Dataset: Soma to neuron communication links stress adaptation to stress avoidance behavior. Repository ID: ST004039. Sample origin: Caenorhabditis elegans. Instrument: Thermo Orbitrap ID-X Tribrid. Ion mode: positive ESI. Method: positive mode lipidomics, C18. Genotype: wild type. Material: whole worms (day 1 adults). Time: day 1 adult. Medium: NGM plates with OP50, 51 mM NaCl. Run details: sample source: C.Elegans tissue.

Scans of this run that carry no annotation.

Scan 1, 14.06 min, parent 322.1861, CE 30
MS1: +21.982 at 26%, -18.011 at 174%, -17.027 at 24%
m/z 118.4238; 0.843 | 145.7759; 0.876 | 243.0179; 0.885 | 289.4409; 1.000

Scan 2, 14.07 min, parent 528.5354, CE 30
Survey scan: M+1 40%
m/z 102.9426; 0.833 | 161.1122; 0.855 | 328.7618; 1.000 | 338.9831; 0.841 | 372.3126; 0.948

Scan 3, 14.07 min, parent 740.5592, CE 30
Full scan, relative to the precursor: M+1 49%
m/z 84.1128; 0.483 | 120.9660; 0.829 | 164.0084; 1.000 | 600.5118; 0.462

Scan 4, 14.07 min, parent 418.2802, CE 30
m/z 53.9186; 0.865 | 75.8896; 0.857 | 169.0864; 1.000 | 199.0661; 0.961 | 215.0490; 0.961 | 219.1957; 0.823

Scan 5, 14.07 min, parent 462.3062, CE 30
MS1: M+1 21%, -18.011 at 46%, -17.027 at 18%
m/z 77.1977; 0.854 | 79.8544; 0.822 | 117.2584; 0.930 | 353.2274; 1.000 | 376.6573; 0.970

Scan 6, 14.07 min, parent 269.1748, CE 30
m/z 54.0286; 1.000 | 56.9364; 0.934 | 81.0697; 0.955 | 175.8305; 0.842

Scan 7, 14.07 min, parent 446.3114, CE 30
m/z 81.2067; 0.436 | 88.1116; 1.000 | 95.8288; 0.386

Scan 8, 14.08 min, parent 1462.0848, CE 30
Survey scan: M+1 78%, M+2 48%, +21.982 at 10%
m/z 184.0742; 0.083 | 251.1723; 0.071 | 265.2557; 0.080 | 513.2756; 0.081 | 577.5201; 0.862 | 578.5277; 0.080 | 594.4410; 0.076 | 603.5338; 1.000

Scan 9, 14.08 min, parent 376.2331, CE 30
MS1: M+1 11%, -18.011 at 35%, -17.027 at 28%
m/z 76.0255; 0.859 | 88.1121; 1.000 | 176.0265; 0.932 | 200.2129; 0.878 | 270.2899; 0.803

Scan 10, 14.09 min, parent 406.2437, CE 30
m/z 50.5210; 1.000 | 51.1301; 0.896 | 51.6431; 0.874 | 59.1024; 0.846 | 118.7461; 0.896 | 121.2593; 0.961 | 161.0119; 0.814 | 168.7505; 0.973 | 198.5578; 0.973 | 203.3854; 0.881 | 314.1490; 0.902 | 361.1104; 0.981

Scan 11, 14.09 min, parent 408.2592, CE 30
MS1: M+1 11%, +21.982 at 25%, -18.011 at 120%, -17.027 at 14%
m/z 58.8174; 0.860 | 62.2479; 0.959 | 62.2631; 0.908 | 63.0608; 0.902 | 88.1124; 1.000 | 220.7587; 0.960 | 256.5912; 0.857

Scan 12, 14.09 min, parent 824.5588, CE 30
m/z 184.0732; 1.000

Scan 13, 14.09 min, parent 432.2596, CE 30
m/z 66.0575; 0.467 | 88.1121; 1.000 | 111.9687; 0.453 | 268.9172; 0.484 | 302.0570; 0.426

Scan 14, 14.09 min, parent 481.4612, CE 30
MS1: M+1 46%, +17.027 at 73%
m/z 55.8745; 0.833 | 94.5681; 0.996 | 396.5556; 1.000

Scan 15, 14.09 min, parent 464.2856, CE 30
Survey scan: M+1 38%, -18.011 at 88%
m/z 72.2826; 0.666 | 95.3580; 1.000 | 100.9668; 0.631 | 245.8515; 0.749

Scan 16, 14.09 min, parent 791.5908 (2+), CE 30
m/z 184.0731; 1.000 | 185.0766; 0.174 | 186.0781; 0.184 | 460.3341; 0.061 | 737.5107; 0.068 | 808.6024; 0.069 | 1252.5209; 0.074 | 1551.4714; 0.073

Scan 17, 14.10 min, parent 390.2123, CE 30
m/z 71.8875; 0.120 | 149.0230; 1.000 | 167.0331; 0.116 | 169.0848; 0.097 | 352.0334; 0.101

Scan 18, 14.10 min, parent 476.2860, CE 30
m/z 52.9440; 0.955 | 368.4421; 0.958 | 402.7775; 0.923 | 411.9279; 0.898 | 458.4973; 1.000

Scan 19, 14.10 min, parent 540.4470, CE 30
m/z 89.0530; 0.410 | 89.0596; 1.000 | 133.0855; 0.631 | 253.7142; 0.326 | 327.2021; 0.374

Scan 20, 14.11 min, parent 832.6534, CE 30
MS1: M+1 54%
m/z 184.0522; 0.041 | 184.0732; 1.000 | 774.6035; 0.053

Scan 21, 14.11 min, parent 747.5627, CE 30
m/z 111.0882; 0.046 | 153.8989; 0.048 | 184.0735; 1.000 | 185.0773; 0.132 | 294.0319; 0.057 | 355.7819; 0.052 | 436.9758; 0.057 | 604.5375; 0.070 | 605.5389; 0.112 | 606.5474; 0.261 | 671.6831; 0.059

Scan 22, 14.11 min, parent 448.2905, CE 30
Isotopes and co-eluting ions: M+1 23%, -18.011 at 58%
m/z 51.1214; 0.508 | 52.1868; 0.583 | 60.1761; 0.539 | 84.2124; 0.587 | 88.1119; 1.000 | 120.1812; 0.595 | 124.0760; 0.515 | 140.2923; 0.572 | 146.6396; 0.564

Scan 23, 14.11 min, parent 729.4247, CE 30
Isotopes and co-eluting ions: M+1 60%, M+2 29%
m/z 112.9643; 0.144 | 335.2573; 0.182 | 336.2657; 0.169 | 427.2527; 1.000

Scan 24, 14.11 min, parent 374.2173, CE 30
m/z 55.9786; 0.787 | 150.8958; 0.971 | 179.0595; 0.755 | 205.1729; 0.815 | 230.8219; 0.854 | 354.8318; 1.000

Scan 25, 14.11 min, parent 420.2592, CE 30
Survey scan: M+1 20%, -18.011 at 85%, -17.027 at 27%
m/z 51.0165; 1.000 | 69.0409; 0.981 | 101.1253; 0.877 | 116.0721; 0.895

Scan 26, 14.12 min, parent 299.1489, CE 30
m/z 52.6800; 0.800 | 61.5974; 1.000 | 66.1468; 0.976 | 69.4810; 0.834 | 73.2578; 0.907 | 112.8491; 0.869 | 191.4714; 0.923

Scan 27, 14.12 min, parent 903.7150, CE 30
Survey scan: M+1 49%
m/z 108.9893; 0.057 | 184.0731; 1.000 | 265.0761; 0.061 | 300.0128; 0.093 | 490.3307; 0.161 | 518.3624; 0.112 | 786.6032; 0.109

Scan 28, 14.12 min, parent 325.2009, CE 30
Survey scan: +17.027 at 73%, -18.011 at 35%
m/z 51.1790; 0.893 | 52.8683; 0.891 | 89.0016; 0.853 | 151.6593; 0.806 | 309.6779; 0.896 | 319.2545; 1.000

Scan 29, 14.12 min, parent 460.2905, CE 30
m/z 88.1119; 1.000 | 93.0937; 0.474 | 102.1279; 0.538 | 159.0648; 0.708 | 211.1422; 0.454

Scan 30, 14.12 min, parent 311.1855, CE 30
m/z 112.2670; 0.901 | 156.7123; 0.932 | 199.5149; 1.000
